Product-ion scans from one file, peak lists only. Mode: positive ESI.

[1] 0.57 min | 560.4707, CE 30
```text
226.8399=94
226.8580=100
```

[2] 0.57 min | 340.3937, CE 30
```text
60.0808=9
226.8411=11
226.8577=10
340.3938=100
```

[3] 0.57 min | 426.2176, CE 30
```text
226.8494=21
226.8532=25
366.1969=8
380.3886=12
381.3917=49
426.2179=100
```

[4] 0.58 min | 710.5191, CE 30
```text
226.8405=41
226.8575=41
327.0784=11
328.0815=15
384.1440=13
440.2061=12
441.2095=12
496.2680=28
497.2723=33
552.3286=19
553.3351=32
664.4572=11
665.4607=49
710.5174=100
```

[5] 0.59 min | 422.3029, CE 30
```text
226.8459=100
226.8628=25
422.3036=96
```

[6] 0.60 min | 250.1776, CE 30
```text
81.0699=42
170.0560=14
226.8413=15
226.8453=39
226.8564=26
250.1776=100
```

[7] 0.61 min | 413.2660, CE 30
```text
226.8476=40
226.8503=24
226.8538=10
301.1408=7
413.2662=100
```

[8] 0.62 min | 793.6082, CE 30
```text
130.1589=100
131.1623=19
226.8489=78
```

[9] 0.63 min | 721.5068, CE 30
```text
226.8396=51
226.8445=75
226.8490=100
226.8571=66
226.8606=26
721.5076=36
```

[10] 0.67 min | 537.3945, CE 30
```text
226.8408=3
226.8436=4
226.8456=4
226.8490=11
226.8538=7
226.8564=5
281.2955=3
282.2792=13
537.3949=100
```

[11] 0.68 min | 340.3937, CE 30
```text
60.0808=7
226.8477=23
340.3934=100
```

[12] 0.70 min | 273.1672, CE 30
```text
226.8544=25
273.1673=100
```
